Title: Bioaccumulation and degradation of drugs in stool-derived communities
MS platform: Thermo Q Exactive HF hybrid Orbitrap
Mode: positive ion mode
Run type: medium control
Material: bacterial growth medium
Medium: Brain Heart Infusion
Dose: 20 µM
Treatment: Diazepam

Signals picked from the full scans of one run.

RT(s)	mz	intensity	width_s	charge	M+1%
20	157.1335	5.0e6	1	-	-
20	72.0812	4.2e6	2	-	-
20	182.1652	3.9e6	1	-	-
20	142.9620	3.0e6	2	1	12
20	464.7225	2.9e6	1	1	15
20	115.1231	2.9e6	1	-	-
20	140.9618	2.4e6	2	-	-
20	142.9591	2.2e6	2	1	16
20	144.1383	2.1e6	1	-	-
20	88.0760	2.0e6	1	-	-
20	233.9147	2.0e6	1	-	-
20	111.9686	1.8e6	2	-	-
20	286.8916	1.5e6	2	-	-
20	112.0952	1.4e6	1	-	-
20	366.7981	1.4e6	2	-	-
20	98.0967	1.3e6	1	-	-
20	145.9791	1.1e6	2	-	-
20	100.9324	1.1e6	2	-	-
20	143.1543	1.1e6	1	-	-
20	291.8844	9.7e5	2	-	-
20	130.0975	9.6e5	1	-	-
20	129.1023	9.2e5	1	-	-
20	137.1073	9.2e5	1	-	-
20	95.9738	8.7e5	2	-	-
20	141.9521	8.5e5	2	-	-
20	212.0741	6.7e5	3	-	-
20	462.7272	6.1e5	2	-	-
20	112.0759	5.9e5	1	-	-
20	142.1226	5.4e5	2	-	-
20	147.9776	5.4e5	1	-	-
20	338.8037	5.4e5	1	-	-
20	158.1176	5.4e5	1	-	-
20	141.9278	5.1e5	2	-	-
20	114.9564	4.6e5	1	-	-
20	112.9561	4.5e5	3	-	-
20	163.9906	3.9e5	3	-	-
20	141.9494	3.5e5	2	-	-
21	285.8935	4.0e6	2	-	-
21	143.9591	3.0e6	3	-	-
21	326.9201	2.9e6	3	-	-
21	336.8026	2.8e6	1	-	-
21	197.1729	2.3e6	4	-	-
21	313.1436	2.0e6	2	-	-
21	405.8241	1.7e6	2	-	-
21	364.7976	1.7e6	2	-	-
21	303.9040	1.7e6	2	-	-
21	505.7493	1.7e6	2	1	21
21	180.1594	1.6e6	5	-	-
21	107.0705	1.3e6	3	-	-
21	72.9376	1.3e6	3	-	-
21	407.8245	1.3e6	2	-	-
21	128.9509	1.2e6	6	-	-
21	327.9182	1.2e6	3	-	-
21	171.1492	8.2e5	14	-	-
21	116.9721	7.9e5	2	-	-
21	130.9665	7.7e5	3	-	-
21	377.8290	6.9e5	2	-	-
21	314.8497	6.3e5	2	-	-
21	334.8074	6.1e5	1	-	-
21	309.8950	5.6e5	1	-	-
21	70.0656	5.5e5	3	-	-
21	304.9026	5.5e5	2	-	-
21	151.0965	5.5e5	1	-	-
21	96.9615	5.4e5	2	-	-
21	210.0585	4.9e5	3	-	-
21	148.0604	4.9e5	4	-	-
21	368.7939	4.8e5	1	-	-
21	195.1227	4.8e5	2	-	-
21	114.9644	4.6e5	2	-	-
21	98.9617	4.6e5	2	-	-
21	163.9649	4.6e5	1	-	-
21	185.9833	4.3e5	3	-	-
21	160.9645	4.1e5	3	-	-
21	108.5178	4.0e5	3	-	-
21	192.1383	4.0e5	3	-	-
21	128.0707	4.0e5	3	-	-
21	197.0008	3.9e5	3	-	-
21	384.8083	3.9e5	1	-	-
21	160.9695	3.7e5	3	-	-
21	137.9878	3.7e5	3	-	-
21	111.0555	3.6e5	2	-	-
21	139.9879	4.9e6	6	1	7
21	140.9958	2.5e6	4	-	-
21	161.9697	1.2e6	2	-	-
21	142.9912	1.1e6	4	-	-
21	133.1054	1.0e6	3	-	-
21	116.1436	9.7e5	3	-	-
21	332.9109	9.5e5	3	-	-
21	433.8189	8.5e5	3	-	-
21	177.9797	5.5e5	3	-	-
21	313.9289	5.3e5	3	-	-
21	400.8453	4.9e5	3	-	-
21	202.9960	4.1e5	2	-	-
21	141.9536	4.0e5	2	-	-
21	125.0711	1.7e6	3	-	-
21	692.3452	1.3e6	1	1	39
21	708.5116	9.7e5	2	1	60
21	129.9587	7.8e5	3	-	-
21	355.8761	6.4e5	3	-	-
21	125.9723	5.6e5	3	-	-
